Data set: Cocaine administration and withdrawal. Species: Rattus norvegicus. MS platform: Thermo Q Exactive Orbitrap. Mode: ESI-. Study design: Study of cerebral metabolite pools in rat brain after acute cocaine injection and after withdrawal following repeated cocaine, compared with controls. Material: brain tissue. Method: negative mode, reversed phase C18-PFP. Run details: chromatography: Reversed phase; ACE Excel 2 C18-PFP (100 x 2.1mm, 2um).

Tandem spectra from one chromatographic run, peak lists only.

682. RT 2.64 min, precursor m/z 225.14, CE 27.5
DOMINANT (over 50%): 207.09,82.98 | MAJOR (20 to 50%): 143.02 | MINOR (5 to 20%): 209.15,208.46,192.09,124.95,81.04 | TRACE (up to 5%): 181.08,84.05

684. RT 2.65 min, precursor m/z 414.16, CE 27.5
DOMINANT (over 50%): 397.15 | MAJOR (20 to 50%): 396.45,353.08,341.10 | MINOR (5 to 20%): 398.12,190.03 | TRACE (up to 5%): 379.08,378.14,370.10,355.20,354.31,342.19,334.17,323.18,294.14,293.10,275.18,192.08

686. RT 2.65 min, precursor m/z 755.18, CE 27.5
DOMINANT (over 50%): 733.12 | MAJOR (20 to 50%): 740.04 | MINOR (5 to 20%): 733.87,718.09,711.19 | TRACE (up to 5%): 740.90,724.06,718.96,711.92

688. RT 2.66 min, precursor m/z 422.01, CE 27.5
DOMINANT (over 50%): 404.98 | MAJOR (20 to 50%): 378.03 | MINOR (5 to 20%): 334.21

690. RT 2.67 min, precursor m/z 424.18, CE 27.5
DOMINANT (over 50%): 407.05 | MAJOR (20 to 50%): 406.09 | MINOR (5 to 20%): 379.08 | TRACE (up to 5%): 408.06,405.43,380.19

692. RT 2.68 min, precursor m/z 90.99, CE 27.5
DOMINANT (over 50%): 90.90 | MINOR (5 to 20%): 71.00,58.95 | TRACE (up to 5%): 88.93

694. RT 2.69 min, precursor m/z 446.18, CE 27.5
DOMINANT (over 50%): 429.02 | MAJOR (20 to 50%): 400.99,366.13 | MINOR (5 to 20%): 430.12,428.09,403.22,402.06 | TRACE (up to 5%): 427.13,367.35,364.30,355.07,295.15

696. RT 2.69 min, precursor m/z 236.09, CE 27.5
DOMINANT (over 50%): 147.04,87.92 | MAJOR (20 to 50%): 191.96,163.97 | MINOR (5 to 20%): 220.24,218.00,147.99 | TRACE (up to 5%): 193.02,175.02,174.09,165.02,117.99,102.99,89.02

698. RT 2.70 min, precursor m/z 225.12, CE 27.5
DOMINANT (over 50%): 207.16,82.92 | MAJOR (20 to 50%): 143.05 | MINOR (5 to 20%): 124.97,80.99 | TRACE (up to 5%): 209.08,208.05,192.07,84.09

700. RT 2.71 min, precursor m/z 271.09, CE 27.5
DOMINANT (over 50%): 196.03,130.96 | MAJOR (20 to 50%): 227.04 | MINOR (5 to 20%): 209.25,197.15,112.98 | TRACE (up to 5%): 254.21,253.18,228.25,208.59,198.39,191.94,132.09

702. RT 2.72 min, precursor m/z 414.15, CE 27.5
DOMINANT (over 50%): 355.09 | MAJOR (20 to 50%): 397.16,338.17 | MINOR (5 to 20%): 396.20,356.17,353.20,341.08,190.02 | TRACE (up to 5%): 398.16,339.09,282.18,176.13

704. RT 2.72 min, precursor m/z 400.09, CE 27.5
DOMINANT (over 50%): 383.16 | MAJOR (20 to 50%): 191.99 | MINOR (5 to 20%): 207.05,190.16

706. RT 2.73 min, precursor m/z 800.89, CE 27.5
DOMINANT (over 50%): 400.11 | MINOR (5 to 20%): 383.17

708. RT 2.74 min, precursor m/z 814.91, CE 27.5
DOMINANT (over 50%): 414.13,400.20 | MAJOR (20 to 50%): 338.01 | MINOR (5 to 20%): 383.19,355.04 | TRACE (up to 5%): 337.16,294.15,282.15

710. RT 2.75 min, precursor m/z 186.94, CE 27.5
DOMINANT (over 50%): 186.96 | MAJOR (20 to 50%): 106.98,80.88,79.84 | TRACE (up to 5%): 124.99,108.06

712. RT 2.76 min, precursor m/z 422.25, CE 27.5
DOMINANT (over 50%): 405.04 | MAJOR (20 to 50%): 406.02 | MINOR (5 to 20%): 378.02 | TRACE (up to 5%): 287.04

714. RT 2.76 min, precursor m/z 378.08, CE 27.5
DOMINANT (over 50%): 361.03,334.09 | MINOR (5 to 20%): 362.17,335.18

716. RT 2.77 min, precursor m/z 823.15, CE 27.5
DOMINANT (over 50%): 806.24,422.16 | MAJOR (20 to 50%): 789.15,400.18 | MINOR (5 to 20%): 405.28,383.17 | TRACE (up to 5%): 804.50

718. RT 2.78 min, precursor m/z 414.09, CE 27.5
DOMINANT (over 50%): 355.03 | MAJOR (20 to 50%): 338.02 | MINOR (5 to 20%): 397.16,396.18,341.06 | TRACE (up to 5%): 282.20

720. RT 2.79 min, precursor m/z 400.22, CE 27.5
DOMINANT (over 50%): 383.09,192.00 | MAJOR (20 to 50%): 206.95,190.08 | TRACE (up to 5%): 146.05

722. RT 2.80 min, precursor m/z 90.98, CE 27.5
DOMINANT (over 50%): 90.93 | MINOR (5 to 20%): 70.99,58.95 | TRACE (up to 5%): 88.84

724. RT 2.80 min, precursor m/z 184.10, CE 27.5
DOMINANT (over 50%): 165.03,139.05 | MAJOR (20 to 50%): 141.08,140.07,89.00 | MINOR (5 to 20%): 184.37,176.26,165.98,155.02,122.90,121.05,109.06,100.99,96.99,93.09,84.96,68.87 | TRACE (up to 5%): 121.87

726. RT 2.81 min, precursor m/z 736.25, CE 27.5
DOMINANT (over 50%): 514.36 | MINOR (5 to 20%): 424.18 | TRACE (up to 5%): 718.20,646.08

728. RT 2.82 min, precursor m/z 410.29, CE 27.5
DOMINANT (over 50%): 392.15,281.22 | MAJOR (20 to 50%): 263.16,127.93 | MINOR (5 to 20%): 393.18,366.22,282.13,219.25 | TRACE (up to 5%): 367.17,365.15,264.16,129.07

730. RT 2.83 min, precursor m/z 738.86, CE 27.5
DOMINANT (over 50%): 720.92,708.18 | MAJOR (20 to 50%): 729.90,721.57,699.14 | MINOR (5 to 20%): 717.17,710.30,709.04,666.30,646.11 | TRACE (up to 5%): 730.54,711.39,699.94,674.61,637.19,615.12,515.31

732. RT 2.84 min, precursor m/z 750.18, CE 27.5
DOMINANT (over 50%): 728.06,719.12 | MAJOR (20 to 50%): 740.89,728.87,719.94 | MINOR (5 to 20%): 741.56,732.24,731.32,710.30,688.28,666.38,657.99,657.13,635.13 | TRACE (up to 5%): 711.33,685.47,667.27,563.33

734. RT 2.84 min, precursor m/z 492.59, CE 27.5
DOMINANT (over 50%): 477.82,471.65,430.41,374.37 | MAJOR (20 to 50%): 365.31,354.98 | MINOR (5 to 20%): 480.95,480.24,475.24,474.08,472.42,466.34,450.01,449.26,424.37,332.89,281.43,166.99

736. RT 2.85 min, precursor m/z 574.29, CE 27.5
DOMINANT (over 50%): 352.23

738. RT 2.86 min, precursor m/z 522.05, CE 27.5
DOMINANT (over 50%): 342.04 | MINOR (5 to 20%): 324.03,220.13 | TRACE (up to 5%): 281.98,238.04

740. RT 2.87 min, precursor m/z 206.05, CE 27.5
DOMINANT (over 50%): 162.08 | MINOR (5 to 20%): 161.43

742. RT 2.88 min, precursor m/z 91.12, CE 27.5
DOMINANT (over 50%): 90.93 | MINOR (5 to 20%): 70.93,59.00 | TRACE (up to 5%): 88.91

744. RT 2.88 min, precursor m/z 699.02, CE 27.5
DOMINANT (over 50%): 383.23,340.95 | MAJOR (20 to 50%): 442.53 | MINOR (5 to 20%): 682.27,681.05,680.03,654.37,621.57,497.18,443.20,340.34,280.87,255.09,221.09 | TRACE (up to 5%): 668.19,639.91,623.63,262.67

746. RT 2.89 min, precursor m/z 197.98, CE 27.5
DOMINANT (over 50%): 180.95 | TRACE (up to 5%): 197.94

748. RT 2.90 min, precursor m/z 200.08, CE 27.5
DOMINANT (over 50%): 182.96 | MAJOR (20 to 50%): 182.07

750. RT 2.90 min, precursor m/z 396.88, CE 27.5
DOMINANT (over 50%): 198.17 | TRACE (up to 5%): 181.01

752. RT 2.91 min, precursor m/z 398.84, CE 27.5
DOMINANT (over 50%): 199.03,198.04 | MAJOR (20 to 50%): 199.97 | TRACE (up to 5%): 181.03

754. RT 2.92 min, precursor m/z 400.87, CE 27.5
DOMINANT (over 50%): 201.00,199.99,199.01,198.00 | MINOR (5 to 20%): 383.20,206.96,192.07 | TRACE (up to 5%): 382.37,272.17,190.03

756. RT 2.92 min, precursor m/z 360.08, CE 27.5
DOMINANT (over 50%): 312.09,269.98 | MAJOR (20 to 50%): 198.08 | MINOR (5 to 20%): 300.04 | TRACE (up to 5%): 342.12,282.17,240.04

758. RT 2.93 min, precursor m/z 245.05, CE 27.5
DOMINANT (over 50%): 201.16

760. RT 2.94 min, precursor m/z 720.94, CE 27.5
DOMINANT (over 50%): 360.10 | MAJOR (20 to 50%): 269.96 | MINOR (5 to 20%): 312.01 | TRACE (up to 5%): 294.08

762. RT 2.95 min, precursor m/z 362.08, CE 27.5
DOMINANT (over 50%): 314.00,272.00,271.13 | MAJOR (20 to 50%): 312.98,199.99 | MINOR (5 to 20%): 302.14,270.14,199.16,198.05 | TRACE (up to 5%): 344.00,343.04,301.03,284.09,242.06

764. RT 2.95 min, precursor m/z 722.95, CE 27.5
DOMINANT (over 50%): 360.03 | MAJOR (20 to 50%): 361.00,269.96 | MINOR (5 to 20%): 311.99,270.97 | TRACE (up to 5%): 362.06,313.09,294.15

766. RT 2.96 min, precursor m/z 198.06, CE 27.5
DOMINANT (over 50%): 180.90 | MINOR (5 to 20%): 181.92 | TRACE (up to 5%): 164.99

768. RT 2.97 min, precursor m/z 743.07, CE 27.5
DOMINANT (over 50%): 652.97,581.01 | MINOR (5 to 20%): 654.17,563.09,491.04,360.10,292.14,270.11 | TRACE (up to 5%): 582.08,419.11,312.05

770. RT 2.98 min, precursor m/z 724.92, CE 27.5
DOMINANT (over 50%): 361.98,360.07 | MAJOR (20 to 50%): 363.00,361.10,272.03,270.01 | MINOR (5 to 20%): 314.12,312.08,273.01,271.26 | TRACE (up to 5%): 709.80,659.87,633.20,325.81,315.08,313.18,296.13,294.07

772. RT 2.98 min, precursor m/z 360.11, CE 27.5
DOMINANT (over 50%): 270.03 | MAJOR (20 to 50%): 312.08,198.02 | MINOR (5 to 20%): 342.00,324.02,299.96 | TRACE (up to 5%): 282.12

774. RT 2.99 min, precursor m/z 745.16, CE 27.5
DOMINANT (over 50%): 655.04 | MAJOR (20 to 50%): 654.02,583.07,582.25 | MINOR (5 to 20%): 653.13,633.57,611.43,581.17,565.16,564.42,493.19,384.24 | TRACE (up to 5%): 656.11,486.24,368.17,360.06,351.68,270.06

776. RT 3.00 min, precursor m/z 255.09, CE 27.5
DOMINANT (over 50%): 239.98 | MAJOR (20 to 50%): 212.01 | MINOR (5 to 20%): 255.09,241.11,213.07 | TRACE (up to 5%): 211.14

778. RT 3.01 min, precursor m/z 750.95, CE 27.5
DOMINANT (over 50%): 375.12 | MAJOR (20 to 50%): 255.12 | TRACE (up to 5%): 630.96

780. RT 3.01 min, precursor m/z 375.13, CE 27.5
DOMINANT (over 50%): 255.04 | TRACE (up to 5%): 241.14

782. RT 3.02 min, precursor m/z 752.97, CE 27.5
DOMINANT (over 50%): 376.12,375.11 | MAJOR (20 to 50%): 256.14,255.06 | TRACE (up to 5%): 632.05,241.01

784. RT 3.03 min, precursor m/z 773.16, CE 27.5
DOMINANT (over 50%): 653.11 | MAJOR (20 to 50%): 397.17 | MINOR (5 to 20%): 652.49,535.23,533.27,457.10 | TRACE (up to 5%): 754.67,753.60,655.29,543.38

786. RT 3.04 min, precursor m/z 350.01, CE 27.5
DOMINANT (over 50%): 306.10 | TRACE (up to 5%): 332.12,331.23,305.10

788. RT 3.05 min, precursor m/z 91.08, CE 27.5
DOMINANT (over 50%): 90.94 | MINOR (5 to 20%): 71.02,58.97 | TRACE (up to 5%): 89.02

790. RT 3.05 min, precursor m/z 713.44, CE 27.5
DOMINANT (over 50%): 695.40,485.27 | MAJOR (20 to 50%): 696.34,599.34,528.39,493.28,486.28,471.35 | MINOR (5 to 20%): 670.26,669.23,638.50,621.36,551.28,543.35,525.43,494.22,472.30,358.24

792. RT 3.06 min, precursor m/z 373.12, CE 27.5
DOMINANT (over 50%): 255.07,241.00 | MAJOR (20 to 50%): 284.99 | MINOR (5 to 20%): 355.12,283.11,257.10,243.12 | TRACE (up to 5%): 343.05,340.01,326.20

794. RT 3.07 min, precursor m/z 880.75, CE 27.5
DOMINANT (over 50%): 858.20 | MINOR (5 to 20%): 865.12,859.16,843.30,836.23 | TRACE (up to 5%): 865.93,849.10,844.26,837.08,821.03

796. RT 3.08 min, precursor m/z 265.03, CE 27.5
DOMINANT (over 50%): 194.02 | MINOR (5 to 20%): 205.95,195.00 | TRACE (up to 5%): 237.05,223.09,151.96

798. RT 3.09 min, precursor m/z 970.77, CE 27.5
DOMINANT (over 50%): 952.20 | MAJOR (20 to 50%): 953.27,786.60,785.88,737.18 | MINOR (5 to 20%): 961.00,777.02 | TRACE (up to 5%): 943.82,777.91,746.73,745.77,738.17,349.16

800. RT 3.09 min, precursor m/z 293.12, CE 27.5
DOMINANT (over 50%): 249.06 | MINOR (5 to 20%): 250.18
